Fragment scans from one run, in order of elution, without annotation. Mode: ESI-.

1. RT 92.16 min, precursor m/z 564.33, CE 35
504.32 (1000)

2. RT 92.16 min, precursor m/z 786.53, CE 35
700.43 (521) | 699.47 (1000) | 437.23 (51) | 420.31 (41) |
419.33 (152) | 417.29 (40) | 415.29 (47) | 283.38 (56)

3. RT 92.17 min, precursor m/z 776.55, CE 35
716.45 (1000) | 688.55 (40)

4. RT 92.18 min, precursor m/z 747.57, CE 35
688.53 (1000) | 661.48 (33)

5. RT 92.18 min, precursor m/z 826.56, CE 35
767.46 (1000) | 766.48 (691)

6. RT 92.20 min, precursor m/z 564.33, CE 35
504.35 (1000)

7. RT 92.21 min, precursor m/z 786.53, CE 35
700.41 (757) | 699.46 (1000) | 437.37 (35) | 420.38 (83) |
419.31 (193) | 417.30 (50) | 415.29 (43) | 283.21 (88)

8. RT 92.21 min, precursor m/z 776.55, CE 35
716.53 (1000) | 688.47 (38)

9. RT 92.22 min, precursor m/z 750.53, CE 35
691.44 (1000) | 690.40 (178)

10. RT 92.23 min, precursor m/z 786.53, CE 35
728.41 (63) | 701.51 (1000) | 700.62 (892) | 699.72 (154) |
458.20 (32) | 421.36 (56) | 420.29 (136) | 419.23 (100) |
418.22 (48) | 417.34 (44) | 416.28 (34) | 415.27 (31) |
284.41 (50) | 283.39 (61)

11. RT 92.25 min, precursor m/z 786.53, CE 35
700.44 (584) | 699.50 (1000) | 437.35 (50) | 420.34 (57) |
419.33 (168) | 417.30 (46) | 415.26 (52) | 283.34 (79)

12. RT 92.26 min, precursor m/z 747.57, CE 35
687.60 (1000)

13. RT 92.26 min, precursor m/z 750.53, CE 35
691.48 (1000) | 690.42 (154)

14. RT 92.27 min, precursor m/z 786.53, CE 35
728.56 (57) | 701.42 (1000) | 700.34 (880) | 421.25 (59) |
420.34 (105) | 419.28 (86) | 417.29 (39) | 416.30 (43) |
415.24 (43) | 284.43 (39) | 283.33 (58) | 281.36 (35)

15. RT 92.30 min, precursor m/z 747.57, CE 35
687.65 (1000)

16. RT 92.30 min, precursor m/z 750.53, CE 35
691.48 (1000) | 690.47 (215)

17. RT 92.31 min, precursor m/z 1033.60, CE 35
989.59 (314) | 975.97 (331) | 808.55 (413) | 763.43 (438) |
423.32 (951) | 329.39 (1000)

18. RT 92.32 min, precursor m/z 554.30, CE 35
504.43 (1000) | 494.33 (61) | 493.38 (133)

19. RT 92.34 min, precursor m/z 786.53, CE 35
699.43 (1000) | 437.38 (41) | 419.30 (135) | 417.36 (44) |
415.33 (46) | 283.40 (63)

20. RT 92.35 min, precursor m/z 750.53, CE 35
690.46 (1000) | 689.77 (333)

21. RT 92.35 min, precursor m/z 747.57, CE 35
687.57 (1000)

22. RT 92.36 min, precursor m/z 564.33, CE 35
505.31 (222) | 504.35 (1000)

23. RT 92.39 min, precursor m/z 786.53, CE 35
699.39 (1000) | 437.36 (40) | 419.29 (165) | 417.35 (54) |
415.36 (37) | 283.32 (68)

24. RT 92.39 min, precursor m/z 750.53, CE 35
690.50 (1000) | 689.78 (416)

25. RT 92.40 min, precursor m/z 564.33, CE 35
505.36 (165) | 504.31 (1000)

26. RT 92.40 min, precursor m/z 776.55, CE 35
717.47 (1000) | 716.47 (419)

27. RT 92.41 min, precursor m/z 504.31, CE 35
468.33 (43) | 307.30 (82) | 279.24 (1000) | 224.11 (32)

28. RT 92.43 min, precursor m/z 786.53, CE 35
699.42 (1000) | 437.43 (37) | 419.30 (143) | 417.27 (44) |
415.26 (31) | 283.29 (68)

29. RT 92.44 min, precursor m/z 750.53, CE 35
690.50 (1000) | 689.82 (449)

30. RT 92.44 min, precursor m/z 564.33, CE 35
505.33 (161) | 504.36 (1000)

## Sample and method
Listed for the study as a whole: food metagenome, blank sample
Acquired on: LTQ-FT (Thermo Fisher Scientific)
Sample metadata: organism: food metagenome; food: Bread
Project: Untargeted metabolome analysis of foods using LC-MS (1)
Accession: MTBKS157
